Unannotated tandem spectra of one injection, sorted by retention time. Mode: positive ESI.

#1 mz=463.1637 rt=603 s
109.018 3
141.055 2
316.306 3
320.210 4
339.370 4
361.271 4
362.388 3
375.357 2
376.420 12
377.864 3
379.302 3
385.659 2
395.203 3
403.297 14
404.305 2
405.247 4
406.045 2
407.144 100
408.108 4
417.406 4
418.820 7
420.009 2
421.439 2
427.461 5
431.337 5
444.830 13
446.295 22
454.969 6

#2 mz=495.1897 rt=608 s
127.015 8
128.953 5
175.015 3
179.047 9
181.026 29
191.900 3
195.041 8
204.783 2
209.057 8
227.047 5
233.026 3
241.283 3
253.723 3
283.109 14
313.120 52
369.182 95
383.066 6
383.140 3
439.128 100
439.197 7
495.190 75

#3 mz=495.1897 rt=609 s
369.307 14
437.240 2
439.104 100
440.133 7
477.332 9
478.190 5

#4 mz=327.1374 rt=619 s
105.008 24
174.955 5
204.999 79
206.006 3
207.098 3
223.088 10
227.021 3
242.158 2
249.053 10
250.962 26
267.152 4
271.031 3
281.220 4
284.948 2
309.096 100
310.012 3

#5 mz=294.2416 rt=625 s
93.069 4
95.085 4
99.080 4
107.085 3
119.085 3
121.101 5
125.096 3
133.101 5
135.117 6
137.096 4
145.101 3
147.117 3
149.132 5
151.111 7
159.116 3
161.132 9
163.112 4
175.148 4
179.143 18
193.158 9
196.169 5
231.210 4
241.195 6
249.221 8
259.205 14
276.231 5
277.216 76
294.240 100

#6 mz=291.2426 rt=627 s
109.061 1
135.101 1
137.078 6
149.086 2
151.037 7
156.168 1
163.123 2
169.151 2
175.137 1
190.209 3
207.199 3
217.118 10
218.974 2
220.079 1
227.205 2
231.130 4
233.192 3
235.206 4
244.149 1
245.233 2
249.139 1
257.191 2
263.205 2
271.255 1
273.227 21
274.144 10
275.241 10
291.238 100

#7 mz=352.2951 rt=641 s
109.047 12
156.100 11
161.037 24
166.098 17
194.105 17
210.211 29
217.273 13
231.033 25
238.092 11
239.247 18
250.110 15
251.235 18
267.079 17
286.809 8
289.148 18
292.250 15
293.134 17
294.287 28
307.383 15
309.126 10
310.095 11
311.246 10
316.331 88
317.239 41
324.320 21
334.345 84
335.341 100
336.280 13

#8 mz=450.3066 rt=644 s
123.009 5
190.988 5
194.193 7
222.130 8
307.184 6
312.209 9
318.184 6
319.219 5
322.169 11
323.349 8
340.410 9
351.216 8
365.114 11
366.087 9
390.198 10
391.254 16
392.385 100
393.275 16
394.209 22
400.054 11
404.486 8
405.384 5
406.938 7
415.426 11
423.158 6
427.326 7
432.416 64
433.423 35

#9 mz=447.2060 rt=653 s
128.953 2
161.072 2
165.031 18
241.063 5
297.124 10
335.080 2
353.187 70
391.143 35
447.206 100

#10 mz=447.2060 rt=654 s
99.108 2
141.171 10
241.166 3
289.202 14
297.222 3
307.253 5
335.152 4
353.234 66
354.236 12
391.209 100
392.296 6
403.269 4
429.422 8
430.250 3
431.224 13

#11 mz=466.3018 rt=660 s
104.107 2
128.954 2
184.073 3
235.119 16
236.126 8
253.129 3
291.194 100
319.176 27
320.184 7
337.186 66
375.251 51
421.243 6

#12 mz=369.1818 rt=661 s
96.041 3
136.087 3
139.036 4
144.886 4
164.930 4
175.016 6
206.976 4
215.778 3
227.049 5
257.057 15
266.877 6
313.120 100
327.077 7
336.901 3
369.180 8

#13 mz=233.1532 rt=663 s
81.056 16
95.084 20
96.970 9
107.068 8
109.091 8
111.026 9
120.997 39
123.078 17
135.048 55
137.045 48
149.055 52
151.085 40
157.191 6
159.091 9
161.090 4
163.075 23
165.131 6
173.035 12
174.059 5
175.054 16
177.092 28
187.063 14
189.112 7
191.132 54
198.209 7
205.100 30
215.073 100
233.151 91

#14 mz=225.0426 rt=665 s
82.986 2
95.112 3
104.996 56
109.084 4
111.109 3
113.035 4
123.134 7
132.959 2
137.005 5
141.133 3
149.012 4
150.988 9
155.067 4
161.144 4
165.196 9
167.079 3
169.039 4
179.144 6
183.128 3
189.075 14
190.180 5
207.094 99
208.893 100
211.097 8

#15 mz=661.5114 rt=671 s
474.519 19
522.446 100
523.385 2
549.500 8
587.522 4
614.593 2
643.596 69
644.487 3

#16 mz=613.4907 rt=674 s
318.147 100
355.119 37
356.186 30
357.132 90
358.149 56
367.358 15
436.251 19
464.145 13
473.333 13
474.077 16
498.181 14
510.671 20
527.811 21
528.921 28
531.298 22
553.350 41
554.321 13
555.524 12
556.279 19
568.273 52
569.599 70
570.534 16
577.708 18
581.172 14
595.324 62
596.288 76
597.441 15
604.698 35

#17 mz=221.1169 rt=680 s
85.102 4
99.027 4
116.971 3
123.090 4
132.930 3
137.048 3
143.132 7
146.936 5
163.153 3
165.038 100
166.023 4
175.117 18
177.149 4
179.018 13
191.183 2
193.127 11
203.116 83
204.190 5
205.263 5

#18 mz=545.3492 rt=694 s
180.152 7
247.247 12
249.995 25
282.167 9
283.148 11
318.321 8
339.202 6
387.672 10
398.448 10
406.323 6
427.187 23
429.440 12
433.241 10
458.122 18
463.254 9
464.285 13
484.358 16
485.246 37
486.489 9
501.318 6
502.223 17
504.294 13
510.451 10
514.362 16
518.157 9
527.369 77
528.393 40
545.355 100

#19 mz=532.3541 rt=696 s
319.109 4
375.171 100
431.234 89
487.296 34
532.354 5

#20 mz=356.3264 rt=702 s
104.890 18
184.161 62
190.192 16
211.043 14
234.166 17
237.173 24
256.223 56
268.022 20
268.919 29
270.075 19
275.197 22
285.807 33
293.121 32
297.014 30
299.333 15
300.149 31
310.365 34
311.225 41
313.252 44
318.308 68
319.274 18
320.349 25
325.293 30
329.683 18
338.245 83
339.256 100
341.140 30
348.290 23

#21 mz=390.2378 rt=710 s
223.061 4
306.133 100
307.200 22
362.305 4
372.190 4
390.233 41

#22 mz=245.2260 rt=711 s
81.059 3
95.106 3
106.982 4
109.105 11
119.074 8
121.066 21
123.072 8
133.118 32
135.100 14
137.159 4
147.058 27
149.032 18
151.113 4
161.075 40
163.143 24
165.217 4
175.130 50
177.188 6
186.211 2
187.188 3
189.134 42
197.197 2
203.166 19
217.208 21
227.210 10
228.105 2
229.061 2
245.223 100

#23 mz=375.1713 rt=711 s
263.046 27
319.109 100
375.172 98

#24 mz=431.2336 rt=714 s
98.984 40
128.954 3
133.982 2
208.953 6
210.950 3
263.046 24
319.108 89
343.013 2
375.171 100

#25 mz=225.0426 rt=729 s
71.100 8
81.088 4
95.031 5
97.106 4
104.971 25
111.038 8
123.040 21
125.056 4
127.050 10
128.960 3
137.031 13
141.044 4
147.021 8
149.102 3
151.139 10
155.121 7
165.097 8
169.012 5
179.171 32
183.029 3
189.154 10
190.103 28
197.128 3
207.084 100
208.209 57
209.009 56
209.962 3
210.955 8

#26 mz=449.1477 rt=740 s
313.331 7
337.111 5
375.259 2
386.281 4
389.252 5
391.353 7
393.090 100
394.103 2
404.334 2
405.410 7
406.429 3
414.476 2
421.348 2
431.371 22
432.458 15
433.151 6

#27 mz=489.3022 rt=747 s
319.107 3
320.112 7
321.115 6
375.171 10
376.175 64
377.178 100
432.239 6
433.240 26
489.306 4

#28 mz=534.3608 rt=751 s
195.003 3
235.796 2
371.959 2
375.174 7
376.175 36
377.178 50
431.243 3
432.237 48
433.240 100
488.298 13
489.303 91
534.360 44

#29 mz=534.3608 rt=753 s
432.361 8
433.232 17
488.368 16
489.333 100
516.475 2

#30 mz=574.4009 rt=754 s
203.009 13
229.177 13
295.196 14
374.334 17
375.114 15
379.121 35
389.455 29
420.424 12
431.421 15
437.057 21
455.338 14
457.677 19
476.011 25
477.548 36
482.422 21
487.460 63
490.401 36
493.360 17
497.386 13
516.352 27
517.426 40
539.352 16
543.987 18
555.733 22
556.670 54
557.423 100
565.575 23
566.562 22

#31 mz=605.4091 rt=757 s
265.281 5
267.260 5
504.257 7
505.343 2
509.389 2
546.261 23
547.394 100
562.210 3
587.477 5
588.502 6

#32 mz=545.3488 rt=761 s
152.925 9
159.067 11
185.110 24
208.063 8
223.100 14
289.031 13
301.342 27
327.250 14
338.088 13
342.361 10
345.337 12
413.234 6
458.292 15
460.105 22
471.283 12
473.666 13
483.203 28
485.353 11
502.453 11
509.588 27
513.338 10
527.575 50
528.520 39
529.252 27
536.923 100

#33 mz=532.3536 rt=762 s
195.002 4
320.113 2
375.172 52
376.175 100
431.234 26
432.237 100
487.300 3
488.300 41

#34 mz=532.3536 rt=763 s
431.288 6
432.256 19
487.471 17
488.344 100

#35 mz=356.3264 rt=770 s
135.965 7
138.043 6
199.074 11
205.206 8
207.195 6
220.097 6
233.261 12
234.165 23
237.209 9
255.163 7
256.171 6
267.157 6
268.142 9
284.161 11
296.192 12
299.266 6
300.193 17
310.354 21
311.320 27
313.108 7
318.256 100
319.661 18
320.296 13
321.225 17
325.231 12
338.341 68
339.251 38
341.192 5

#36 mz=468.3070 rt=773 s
184.017 100
450.304 68
451.371 21

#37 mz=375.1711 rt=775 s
263.047 47
319.109 100
375.172 58

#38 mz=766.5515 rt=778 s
263.047 3
319.109 28
375.172 100
431.234 11

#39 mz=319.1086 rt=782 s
263.047 100
319.109 65

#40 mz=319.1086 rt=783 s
263.049 100

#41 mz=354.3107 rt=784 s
103.075 100
118.019 4
119.841 4
171.043 4
199.890 4
210.078 4
237.068 5
266.998 8
285.010 19
318.239 96
323.977 5
339.942 5
352.031 4

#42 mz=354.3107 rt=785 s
102.983 52
123.004 3
154.111 2
155.177 4
171.080 4
175.105 23
218.196 3
232.181 4
233.162 7
239.177 4
255.135 11
256.040 4
266.967 10
280.166 5
282.274 3
291.300 3
292.277 2
294.160 5
295.329 5
298.781 4
306.108 3
310.264 3
312.235 6
318.242 100
319.293 14
336.417 18
337.304 20
339.106 3

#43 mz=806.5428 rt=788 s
320.288 100
509.372 49
605.843 2
606.996 3
607.631 11
621.711 3
719.570 5
788.532 5
789.685 3

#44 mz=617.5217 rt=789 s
233.103 7
239.096 5
283.874 7
290.311 5
313.289 5
320.239 100
469.522 8
503.958 6
506.173 5
511.336 5
512.333 9
519.410 5
530.199 16
531.345 14
532.376 70
533.339 21
545.382 19
555.409 6
556.341 6
559.502 28
560.516 6
573.391 10
576.583 5
582.365 22
596.404 11
599.482 34
600.464 34
601.348 7

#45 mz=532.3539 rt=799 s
319.109 4
375.172 100
431.234 88
487.297 30
532.355 6

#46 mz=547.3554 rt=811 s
179.181 6
208.091 8
249.929 16
255.170 4
285.078 5
320.250 4
348.691 4
362.357 4
363.387 5
405.370 6
434.519 3
442.348 5
449.299 5
462.165 15
463.060 12
464.941 5
484.504 5
487.375 100
488.560 11
489.304 22
490.312 12
500.556 5
501.895 7
511.613 4
515.086 6
529.549 48
530.427 36
538.590 47

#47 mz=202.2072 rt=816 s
76.005 22
88.113 53
95.084 49
103.109 23
130.120 25
135.049 22
156.094 15
160.075 16
160.997 42
165.953 40
173.856 12
182.182 7
184.179 100
185.175 55

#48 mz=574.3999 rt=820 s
267.322 15
277.139 21
320.335 22
321.322 27
373.403 19
389.392 36
427.410 17
435.707 18
444.470 16
451.350 15
462.416 18
467.822 15
476.485 20
481.416 24
486.423 19
490.403 59
492.449 41
499.856 14
513.490 16
514.387 16
515.219 24
516.486 82
521.000 19
530.214 61
531.183 20
539.391 41
556.435 100
557.396 54

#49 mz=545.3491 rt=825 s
198.955 8
207.979 17
238.263 6
247.013 9
270.310 7
274.252 6
315.143 7
330.265 9
352.258 6
368.204 6
426.006 13
427.388 9
460.097 12
464.273 17
471.331 10
477.361 8
484.190 17
485.378 20
486.427 22
487.447 10
500.497 9
501.295 16
502.355 29
514.403 10
527.498 72
528.357 32
536.678 100
537.295 15

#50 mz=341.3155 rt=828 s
93.997 15
95.084 13
105.033 90
128.953 100
221.096 83
248.063 13
251.165 16
268.291 13
307.097 12
318.239 68
324.226 80
324.987 20
332.202 13

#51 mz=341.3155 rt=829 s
105.004 10
165.052 5
173.835 4
180.164 4
205.210 5
214.148 5
219.165 11
221.028 26
223.158 4
227.233 5
229.206 9
247.103 14
251.149 8
253.231 13
267.144 4
269.151 5
281.313 24
282.345 5
283.183 9
285.173 13
296.300 100
297.161 13
299.176 24
306.304 6
310.192 10
323.223 70
324.193 52
325.151 5

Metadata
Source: Homo sapiens
MS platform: LTQ Orbitrap Velos
Time: 3 hours
Method: lipidomics, positive mode
Material: Calu-3 2B4 cells
Treatment: MERS-CoV delta35 mutant infection
Title: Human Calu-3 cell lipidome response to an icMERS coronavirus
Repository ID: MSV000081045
